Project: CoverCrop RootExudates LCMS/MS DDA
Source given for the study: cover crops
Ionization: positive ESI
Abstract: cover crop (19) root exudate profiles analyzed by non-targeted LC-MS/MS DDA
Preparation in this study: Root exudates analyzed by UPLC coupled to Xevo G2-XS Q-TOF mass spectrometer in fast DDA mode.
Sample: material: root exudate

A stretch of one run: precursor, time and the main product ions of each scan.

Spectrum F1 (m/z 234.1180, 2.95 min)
91.0534 62
97.0641 103
108.0889 70
128.0598 70
131.0867 70
134.8885 85
136.9676 64
150.0505 62
152.0685 999
152.0794 267
158.1022 190
159.1051 78
160.1143 62
161.0914 71
161.1003 100
172.0393 152
172.1077 111
178.0950 73
179.0909 73
186.0621 64
187.0658 62
188.0415 138
188.1027 62
192.1038 158
215.1194 79
216.1369 105
219.0713 64
219.1074 73

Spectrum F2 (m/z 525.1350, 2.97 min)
130.0471 292
141.1002 292
181.0487 524
185.0810 414
206.9972 475
217.0573 428
223.0928 402
226.1237 292
291.1421 304
306.1419 292
327.1380 414
331.1000 999
331.1194 329
344.1311 426
345.2231 938
360.0996 304
375.0730 292
408.1358 353
409.1822 304
413.0587 511
421.1387 402
429.0789 292
442.0756 426
442.7068 426
459.0760 317
465.1864 560
491.0592 341
508.2241 353

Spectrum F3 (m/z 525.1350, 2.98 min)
96.0828 500
119.0490 479
159.0352 604
181.0518 999
201.0537 458
214.0135 437
226.1105 604
301.1041 521
307.1386 541
310.0498 687
327.0942 458
331.1003 999
345.1094 500
372.1474 500
378.1746 500
381.8926 458
382.7226 437
383.1339 479
387.0166 583
388.1328 583
420.0271 437
439.1082 562
462.1893 479
466.1584 437
473.1300 583
473.7660 666
507.2236 624
525.1317 437

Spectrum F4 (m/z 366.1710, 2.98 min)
81.0380 604
95.0513 213
131.0828 255
150.0587 221
167.0338 459
199.0443 238
204.0673 340
218.1214 255
227.1078 213
233.1295 247
237.0809 380
262.1518 213
263.1358 692
264.1344 851
267.1264 238
269.0076 306
271.1141 230
279.1261 255
281.1386 999
281.1526 727
302.2089 255
304.1780 213
307.1204 247
321.1809 238
330.0713 221
348.1589 357
349.1727 374
350.1712 323

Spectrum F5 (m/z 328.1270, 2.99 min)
59.0140 46
87.0411 71
103.0382 999
103.0439 315
103.0759 65
103.0811 95
119.0894 42
120.0788 54
127.0310 83
128.1085 42
135.0764 86
141.0297 58
147.0671 64
153.1013 42
154.0902 42
165.0392 115
165.0737 58
173.0769 44
181.0473 48
187.0731 60
195.0294 42
197.0671 44
197.0853 120
200.1650 85
216.0689 44
270.0637 46
280.1153 72
285.0747 53

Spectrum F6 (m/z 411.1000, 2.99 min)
98.0634 549
112.1120 549
127.0424 566
149.0942 866
162.0526 399
168.0654 399
193.1284 466
208.0117 699
209.0791 483
212.0360 549
223.0077 433
224.0472 416
228.1320 433
229.0718 416
245.0822 549
247.0942 433
252.1350 683
264.1863 516
266.0763 549
268.0817 433
279.0712 632
320.0789 999
321.1393 416
360.1761 732
365.0944 566
367.2395 466
368.0149 416
384.1290 566

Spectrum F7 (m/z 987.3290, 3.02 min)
241.0310 35
452.1559 23
464.1909 26
507.1242 28
531.1689 31
570.2507 27
594.0651 31
649.1450 24
691.1578 35
695.0084 24
716.2397 34
716.2634 28
721.9979 37
757.1373 27
759.4703 24
784.6462 27
814.8939 31
840.6833 23
882.0676 24
887.9736 26
942.1702 26
952.3041 43
961.4652 34
962.7938 30
969.2669 55
978.1571 23
978.3812 41
987.3177 999

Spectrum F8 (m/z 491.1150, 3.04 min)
130.0374 78
166.0873 115
176.0850 69
180.0887 55
201.1230 64
213.1327 143
227.0513 700
227.1118 55
228.0548 175
231.1066 103
244.1573 53
245.0571 150
271.0656 131
287.0749 999
304.1358 136
329.0880 87
345.1245 62
369.1632 69
377.1458 184
391.8003 62
394.0657 64
400.8866 85
407.1328 78
413.0935 71
428.2324 80
461.2076 62
462.1084 71
491.1174 88

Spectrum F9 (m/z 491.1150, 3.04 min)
72.0447 62
84.0805 62
85.0324 204
138.0625 76
158.0896 78
203.0546 119
215.0422 62
227.0519 999
227.0665 180
267.0784 69
268.1610 62
274.0051 78
286.1131 107
287.0671 349
287.0816 560
290.1159 64
299.0405 76
326.0784 69
329.0871 92
345.1356 192
387.1060 62
390.1858 76
390.8378 81
405.1608 88
429.1978 76
447.1569 88
461.7635 97
474.2496 85

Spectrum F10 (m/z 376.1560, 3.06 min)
96.0424 280
100.9960 426
136.0794 933
153.9986 293
155.0065 400
155.0196 293
160.9238 480
174.0894 333
183.0083 386
183.1169 346
211.0774 360
222.9899 533
228.0795 360
258.8420 293
261.1361 333
271.0278 466
275.1103 560
277.0978 320
291.0810 466
295.0985 360
313.0699 533
315.1175 400
321.1071 293
322.1103 493
348.0291 413
358.0754 999
358.1457 733
364.1619 320

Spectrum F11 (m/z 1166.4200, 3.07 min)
558.0527 189
760.2075 133
955.1824 145
1040.1744 113
1056.6855 137
1067.8558 133
1068.7133 145
1073.1375 113
1081.0575 209
1086.3688 133
1091.4031 189
1097.7239 306
1100.0219 169
1100.3671 125
1106.0189 145
1106.3970 648
1107.0549 366
1114.4353 165
1152.0884 141
1158.0659 173
1160.0641 447
1160.3837 241
1160.6998 153
1160.7548 314
1161.0391 185
1161.0808 201
1161.4178 503
1166.4296 999

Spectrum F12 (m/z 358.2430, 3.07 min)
100.1099 346
100.1153 178
111.0493 84
114.0902 606
116.0700 119
117.1413 89
124.1164 122
129.1030 111
161.1244 92
196.1704 165
209.0839 106
213.1893 206
213.1989 999
215.1430 95
217.1508 141
227.0747 130
230.2191 116
230.2305 119
233.0696 111
237.1648 108
243.1362 97
245.1895 292
266.2029 184
305.1776 103
322.2562 355
328.1988 97
340.2607 201
340.2714 180

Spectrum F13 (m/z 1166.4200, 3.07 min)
182.0808 116
739.2823 135
756.2090 261
806.2844 135
812.2547 140
869.3200 116
1021.3315 290
1038.9614 145
1096.7375 164
1099.7012 116
1099.8975 154
1106.0342 275
1106.3845 237
1106.7977 116
1120.0514 126
1145.0737 179
1147.4764 126
1150.7039 164
1154.0602 121
1155.0558 116
1155.3936 410
1160.0493 446
1160.0789 116
1160.3883 990
1160.7258 999
1161.0551 401
1161.3804 183
1162.0986 145

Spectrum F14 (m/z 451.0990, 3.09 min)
72.0832 350
97.0375 278
105.0708 257
120.0488 257
121.0673 237
129.0672 463
130.0360 237
145.0991 340
150.0204 278
173.0931 257
219.0594 381
232.0985 268
260.0181 577
263.1527 340
265.1506 278
269.0254 257
270.1905 412
273.1027 350
309.1097 371
316.1145 752
325.0811 247
331.1850 999
353.1442 247
363.1415 278
380.1218 927
393.1698 309
405.1287 309
406.0998 247

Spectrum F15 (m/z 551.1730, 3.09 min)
175.0377 641
177.0559 974
213.0779 308
269.0943 321
289.1231 530
297.0663 506
309.0916 974
310.1694 592
315.1138 382
323.1067 321
325.0821 715
329.0281 382
333.1284 333
336.0689 530
345.0947 333
348.1407 395
349.9940 370
353.1497 579
370.2017 345
392.2184 333
403.1020 308
460.1859 444
463.2789 308
468.2509 579
508.2550 346
516.0336 308
533.2317 999
537.7918 543

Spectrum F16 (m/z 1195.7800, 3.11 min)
180.0723 347
478.0346 319
509.1272 319
585.1729 290
592.1932 304
866.6863 478
1049.2445 449
1054.4958 333
1060.2892 347
1081.7509 680
1117.9222 376
1122.6068 319
1135.3851 434
1135.7180 579
1136.2875 333
1136.3723 333
1153.5293 536
1163.8860 290
1167.8842 405
1171.0531 290
1173.0914 840
1174.1615 420
1179.3739 290
1181.7321 362
1189.7744 304
1190.4069 999
1190.7764 376
1191.1884 290

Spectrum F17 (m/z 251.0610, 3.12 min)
81.0704 77
89.0413 128
92.0603 69
105.0689 71
107.0878 64
110.0866 66
115.0581 176
117.0335 711
117.0408 431
125.0427 150
134.0356 97
138.0919 77
144.0819 69
145.0288 999
145.0942 71
148.1103 145
149.0589 92
152.0336 74
162.0252 112
163.0347 66
174.0363 79
180.0624 125
187.0500 92
193.0512 87
194.0748 66
206.0517 110
247.0973 89
247.1327 66

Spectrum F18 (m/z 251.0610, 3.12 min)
69.0324 54
78.0479 42
89.0381 255
91.0575 42
94.0413 40
103.0506 47
103.0609 88
105.0346 47
107.0417 52
117.0334 999
121.0283 42
123.0662 50
133.0297 43
134.0409 61
135.9811 43
138.0247 57
145.0261 639
145.0376 150
149.0566 125
149.0628 60
150.0587 85
152.1021 54
158.0670 42
162.0298 104
167.0345 43
177.0556 216
205.0207 43
224.1253 50

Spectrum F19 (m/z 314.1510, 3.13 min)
87.0426 249
87.0531 263
89.0563 314
89.0623 595
103.0381 999
103.0464 320
103.0730 93
112.1166 79
131.0691 396
133.0291 324
133.0855 106
133.0925 112
149.0550 76
150.0699 97
175.0983 102
178.0268 127
193.0484 904
193.0586 531
194.0572 227
203.9480 109
209.0307 119
209.0394 110
216.0977 106
231.9479 133
232.9522 173
261.1060 104
296.0851 93
296.0973 207

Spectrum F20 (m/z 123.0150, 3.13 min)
77.0377 999
77.0462 138
78.0418 181
80.0479 55
80.0570 69
81.0468 55
81.0560 92
91.0544 130
93.0338 63
94.0604 52
95.0465 111
95.0524 207
108.0695 83

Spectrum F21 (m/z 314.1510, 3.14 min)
87.0411 95
89.0565 176
89.0631 237
91.0779 129
103.0354 211
103.0403 483
110.0772 47
121.0298 47
131.0718 71
133.0274 308
133.0907 103
149.0060 58
161.0265 50
163.0831 44
177.1120 66
178.0266 104
188.1150 44
193.0013 62
193.0513 999
194.0525 73
194.0609 181
231.9431 79
239.1234 74
241.1047 55
242.0459 44
255.0601 73
282.2029 52
300.0475 47

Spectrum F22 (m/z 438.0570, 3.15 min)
144.9993 56
175.1128 56
178.0415 65
183.0303 80
183.1028 82
183.1136 62
185.0431 60
200.0020 101
201.0399 812
230.0253 69
242.0256 65
268.0276 54
273.0298 75
276.0291 999
277.0245 82
280.1019 71
283.0313 185
300.1581 90
317.0686 75
317.0900 89
321.0884 71
343.1263 62
345.1881 97
350.9939 69
360.0951 140
409.1563 60
410.1345 56
420.2358 90

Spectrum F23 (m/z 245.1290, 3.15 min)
85.0418 999
92.0479 61
92.0561 140
100.0901 64
106.0912 79
113.0397 88
119.0693 82
120.0452 61
122.0179 94
127.0601 91
132.0484 70
135.0457 61
145.0255 67
146.0264 126
146.0616 85
148.0411 140
149.0308 135
154.0605 73
155.0344 97
162.9875 70
185.1287 64
186.0397 70
186.1378 88
200.1056 61
206.0993 94
228.0331 64
230.0915 100
230.1065 70

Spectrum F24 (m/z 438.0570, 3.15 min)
83.0535 91
100.1149 68
127.0444 70
141.0487 63
158.0584 83
201.0399 450
207.1076 68
219.1164 93
223.0686 70
240.1864 126
273.0777 136
276.0281 999
276.0428 725
277.0467 70
280.0727 108
289.0339 131
294.0804 75
305.0144 65
307.0419 91
331.6581 65
344.1713 75
351.1072 123
358.1888 108
367.1472 88
378.1085 79
403.2886 164
420.2193 70
421.1168 126

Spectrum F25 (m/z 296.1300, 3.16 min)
147.0755 24
147.0871 17
161.0952 15
162.1022 999
163.1005 49
163.1138 25
174.1089 27
188.1185 14
204.1250 14
234.1196 10
278.1421 16
278.1579 37
279.1598 11

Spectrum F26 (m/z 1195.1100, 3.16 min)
869.2709 145
1053.1239 159
1109.3926 117
1110.0292 266
1110.3693 117
1116.0168 127
1116.7383 420
1160.3883 163
1160.7286 207
1161.3994 355
1164.7073 199
1166.4254 151
1169.7572 129
1170.0791 453
1170.4056 232
1170.7705 126
1171.0656 221
1171.3695 120
1180.0565 313
1186.0299 162
1188.7607 271
1189.0421 170
1189.0764 518
1189.4004 999
1189.4458 168
1189.7417 129
1190.0685 305
1190.4196 185

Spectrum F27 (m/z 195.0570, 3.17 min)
77.0400 46
83.0584 59
83.0636 110
89.0389 25
108.0236 23
108.9628 21
109.0391 48
109.0497 74
110.0705 183
110.0774 155
111.0578 42
116.0590 21
117.0389 21
121.0688 50
122.0000 21
123.0421 126
134.0072 34
134.9973 26
135.0455 22
138.0652 999
138.0761 200
138.1325 24
139.0468 21
139.0705 103
139.0817 31
163.0645 23
177.0564 34
178.0600 23

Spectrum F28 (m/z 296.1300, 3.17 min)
146.0768 12
147.0773 25
147.0864 19
160.0928 10
161.0967 10
162.1026 999
163.1064 77
174.1060 14
175.0995 12
175.1114 10
204.1145 38
205.1271 10
278.1478 31
278.1609 11

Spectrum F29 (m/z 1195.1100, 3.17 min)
136.0836 348
239.1007 581
291.1341 271
850.0081 263
1050.7109 317
1058.5168 271
1107.7883 442
1109.5121 279
1116.0442 535
1116.3911 605
1138.7397 225
1155.0685 310
1160.7314 659
1161.0636 232
1161.4338 496
1170.0665 999
1170.3706 802
1170.7175 372
1170.7488 240
1183.7203 356
1184.8007 341
1187.0619 294
1188.7377 310
1189.0599 480
1189.3896 597
1189.7269 968
1190.0496 729
1190.0787 310

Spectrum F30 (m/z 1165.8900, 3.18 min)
253.1120 81
441.1641 99
733.9258 67
973.1286 110
1090.3665 180
1093.7241 101
1094.0453 121
1096.0341 79
1096.3621 74
1099.3701 85
1105.4030 207
1105.6987 205
1106.0221 139
1106.0504 164
1106.3577 117
1107.4005 92
1135.7786 88
1154.4078 76
1157.4144 83
1159.7246 422
1159.8035 108
1160.0581 999
1160.3910 610
1160.6984 198
1160.7239 429
1160.7638 101
1161.0688 402
1165.8987 72

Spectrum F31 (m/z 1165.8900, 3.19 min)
755.1059 122
812.2776 154
813.2812 102
883.2968 91
940.3314 176
943.3184 148
1011.3287 105
1067.3300 94
1096.0508 125
1096.7007 153
1100.3845 128
1105.7301 122
1106.0175 185
1106.0731 133
1106.7042 772
1107.0474 88
1123.0437 88
1129.0326 88
1154.3561 97
1159.7434 324
1160.0665 659
1160.3680 114
1160.4056 536
1160.7156 999
1160.7571 393
1161.0612 324
1161.3798 90
1161.4108 120

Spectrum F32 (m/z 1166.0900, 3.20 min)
440.1734 190
679.9817 245
760.2156 155
779.6060 170
895.3221 150
962.2592 200
994.3427 270
1003.6661 255
1067.6639 165
1076.4583 155
1096.3857 150
1097.0427 325
1099.6880 576
1105.7063 255
1106.0311 233
1106.3815 566
1106.5758 185
1125.3320 180
1132.3330 240
1154.4066 335
1157.0759 165
1159.6842 227
1159.7164 209
1160.0511 634
1160.0865 595
1160.3892 891
1160.7208 999
1161.0612 278

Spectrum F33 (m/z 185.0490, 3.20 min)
77.0375 133
77.0430 51
81.0734 50
84.0820 42
84.9641 254
95.0154 116
96.0611 44
97.0582 50
98.9577 44
107.0526 124
109.0206 48
111.0453 299
112.0503 42
115.0597 42
121.0848 46
125.0596 186
130.0708 122
134.0979 46
140.0480 406
140.0553 268
141.0551 142
141.0739 42
143.0782 70
154.0632 150
156.0849 122
157.0709 99
167.0628 999
171.1032 124

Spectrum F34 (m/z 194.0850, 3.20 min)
57.0337 58
79.0570 129
91.0538 56
91.0591 53
94.0294 94
94.0403 49
106.0707 56
107.0455 111
107.0518 145
112.0394 999
112.0465 330
113.0460 212
114.0953 47
118.0657 56
120.0880 67
123.0907 51
135.0347 47
135.0418 192
135.0483 238
135.0783 53
137.0845 87
137.0961 58
138.0638 138
147.0686 71
147.9578 60
152.0392 96
162.0532 58
177.0186 49

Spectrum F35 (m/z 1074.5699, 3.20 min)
132.0662 24
467.0894 20
521.0688 19
645.8223 18
672.1889 19
695.9786 24
758.2267 25
760.6328 35
766.1086 33
953.1470 22
1054.2148 20
1065.8354 42
1067.8292 18
1069.4926 40
1074.5797 999

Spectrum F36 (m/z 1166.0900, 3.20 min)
136.0793 95
216.0638 88
698.2529 102
877.9633 102
1056.1136 105
1065.7386 135
1080.7484 295
1086.6799 166
1091.3790 95
1096.7725 122
1100.0562 112
1105.3865 135
1106.0060 120
1106.0626 133
1106.3782 117
1119.0465 112
1133.3828 102
1142.9680 135
1151.4088 217
1154.6824 169
1156.7635 88
1157.0878 196
1159.7239 281
1160.0580 827
1160.3845 999
1160.7316 792
1161.0532 328
1161.1042 143

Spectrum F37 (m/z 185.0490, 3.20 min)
68.9973 45
79.9836 65
84.9488 106
84.9587 77
84.9638 82
89.0346 54
95.0601 84
96.0200 58
98.9615 52
106.0420 44
107.0502 92
107.0562 83
109.0672 45
111.0498 52
124.0570 174
125.0613 113
125.0683 79
128.0584 65
130.0654 51
135.0390 56
140.0510 856
143.0757 97
152.0133 237
153.0669 47
157.0710 71
167.0407 66
167.0626 999
171.1086 80

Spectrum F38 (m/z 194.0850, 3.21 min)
65.9429 76
68.0201 165
70.9830 120
91.0528 133
94.0361 115
94.0737 71
101.0369 57
107.0496 390
107.0714 63
108.0486 68
112.0345 383
112.0438 999
113.0405 180
117.0324 110
135.0446 348
135.0605 73
135.0806 76
145.0307 94
147.0686 63
149.0479 63
149.1136 73
150.0693 63
152.0671 63
152.1095 272
162.0135 63
167.0578 73
167.0725 76
176.1492 63

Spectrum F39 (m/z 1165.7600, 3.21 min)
241.2840 234
430.0770 157
742.7026 80
746.7786 174
766.9924 110
833.7246 84
833.9178 77
1048.3734 157
1056.7087 94
1073.1729 80
1090.7301 97
1097.3594 77
1099.7208 124
1105.0812 441
1136.2087 117
1150.0273 124
1150.4008 80
1150.7130 244
1154.3954 154
1157.5780 137
1159.7281 120
1160.0758 428
1160.1552 94
1160.3944 999
1160.4457 257
1160.7245 221
1161.3840 164
1161.7448 94

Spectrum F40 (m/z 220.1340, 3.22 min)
68.9424 74
83.0895 72
91.0598 126
94.0658 78
96.0825 120
98.9740 63
116.0603 97
117.0640 122
118.0658 464
118.0752 69
119.0705 86
120.0721 63
120.9637 63
121.0772 97
123.0691 522
128.0485 61
138.0569 93
138.0938 999
139.0991 158
146.0596 294
146.0687 353
147.0451 76
160.0232 114
173.0468 135
174.0573 660
175.0544 135
179.0359 151
188.1458 65

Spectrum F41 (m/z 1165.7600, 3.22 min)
791.2496 168
827.1830 105
861.2137 131
1062.3973 120
1086.6449 191
1090.0486 150
1090.1781 165
1096.3696 202
1096.7406 135
1100.0288 109
1106.0532 146
1106.3541 142
1108.2612 142
1129.0460 120
1151.0807 120
1154.0647 389
1156.7421 157
1157.4130 288
1158.7637 142
1159.7180 283
1160.0649 999
1160.3986 494
1160.7205 426
1161.0204 252
1161.0543 232
1161.0939 239
1161.3936 131
1165.7740 176

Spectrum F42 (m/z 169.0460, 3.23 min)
67.9321 16
69.0040 39
69.9350 27
77.0342 16
80.0322 65
84.0514 14
87.9559 23
92.0487 15
101.0419 31
105.0807 28
111.0080 67
112.0091 18
114.0483 16
114.9482 45
115.0549 999
116.0413 17
126.0267 16
127.0361 17
129.0470 20
140.0468 32
141.0469 31
141.0599 111
142.0624 112
142.0714 119
142.0863 16
152.0901 17
158.1319 16
167.0660 42

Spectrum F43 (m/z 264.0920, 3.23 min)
93.0482 28
109.0039 31
123.0518 32
125.0614 32
129.0328 34
129.1069 32
136.0395 101
136.0467 147
136.9375 107
136.9996 30
138.0544 42
138.0664 55
146.0584 45
147.0437 38
158.0480 36
159.9591 36
161.0357 35
163.1094 33
176.0689 47
178.0247 29
178.9004 41
180.0057 33
182.0443 999
183.0371 75
183.0510 50
191.1154 28
204.1530 54
236.1202 47

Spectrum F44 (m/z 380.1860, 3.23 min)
97.0727 75
123.0881 84
130.0441 87
149.0207 81
163.0923 102
167.0933 129
192.1481 99
196.9617 99
201.1224 75
202.0873 75
216.8566 81
234.0660 177
250.1576 99
252.1654 96
263.1364 117
266.1849 999
268.1108 120
270.2027 84
292.1120 135
295.1278 120
321.1799 228
339.1255 123
345.1862 84
362.1258 90
363.1773 255
363.2361 84
364.3232 93
366.0171 78

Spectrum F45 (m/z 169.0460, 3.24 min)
78.0362 17
83.0136 32
98.0352 17
111.0075 88
114.0421 50
115.0540 999
115.0606 250
116.0415 26
116.0493 33
116.0598 49
127.0777 18
128.0490 49
140.0524 18
141.0503 19
141.0631 16
141.0728 16
142.0626 156
142.0706 147
143.0606 48
143.0726 48
154.0577 18
154.0640 29
167.0632 35

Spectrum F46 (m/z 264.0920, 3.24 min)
80.0494 50
95.0562 46
105.0741 50
109.0707 44
117.0357 99
122.0622 102
123.0479 44
124.0586 61
124.0762 53
130.0694 72
131.0916 79
148.1294 44
150.0225 95
160.9598 50
161.0290 59
163.1157 51
164.0310 41
164.0434 78
174.1016 59
176.0551 87
182.0470 999
183.0368 76
183.0480 191
187.1455 81
203.0831 46
206.0719 43
211.1823 76
247.0317 50

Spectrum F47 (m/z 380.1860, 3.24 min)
98.0926 219
114.0941 629
119.0892 248
132.0974 248
141.9638 248
151.0380 248
164.0787 286
166.0751 295
166.0938 448
182.9030 343
199.0819 305
217.9859 286
221.0904 305
226.9996 276
239.1620 324
251.0588 257
263.1479 238
265.0961 229
266.0880 257
266.1791 387
266.1904 628
266.2040 267
267.1910 600
285.1659 410
322.1179 257
336.1686 248
345.1559 257
380.1876 999

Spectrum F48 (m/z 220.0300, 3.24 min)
90.0425 55
91.0609 48
92.0524 46
98.9728 43
117.0424 73
118.0631 431
119.0655 54
119.0725 42
121.0380 201
128.0615 55
138.0070 55
138.0623 51
139.0457 57
144.0423 79
144.0503 45
144.0802 54
145.0303 89
145.0551 67
146.0566 159
146.0649 57
147.0597 109
173.0516 67
174.0540 999
175.0414 73
175.0601 119
192.0750 54
202.1712 70
203.0813 70

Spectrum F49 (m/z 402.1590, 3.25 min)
86.0985 36
89.0401 43
101.0691 71
117.0392 33
145.0275 326
151.1119 43
171.0848 40
177.0547 999
189.0884 86
190.0932 33
193.0492 51
213.1296 48
219.0607 103
224.0134 33
233.1091 48
239.9764 44
245.1799 43
251.0800 37
251.0939 120
259.1175 42
269.1524 50
279.0847 34
287.0707 34
306.0810 36
343.0450 34
345.1493 87
358.1974 84
358.2129 64

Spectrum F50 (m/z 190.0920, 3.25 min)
91.0572 74
105.0685 183
106.0661 122
116.0458 74
120.0771 197
120.0835 256
121.0687 106
132.0838 279
133.0905 71
134.0733 122
138.9833 209
144.0414 138
144.0830 267
146.0998 802
147.0638 71
147.1069 999
148.1103 227
148.1195 214
162.0877 148
162.0963 162
163.1035 167
164.0168 212
171.1044 96
175.0925 105
175.0992 233
175.1182 71
175.1482 106
188.0992 67

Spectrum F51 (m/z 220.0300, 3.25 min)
91.0524 309
93.0482 126
98.9769 88
116.0464 264
117.0583 185
118.0639 483
118.0692 252
119.0454 126
121.0406 241
132.0223 103
132.0302 115
135.0862 109
138.0536 129
139.0512 175
144.0528 91
145.0486 159
146.0491 135
146.0600 635
147.0586 196
147.0651 156
148.9527 94
173.0546 109
174.0545 999
174.1176 109
175.0498 438
175.0626 91
180.0285 138
196.1445 97
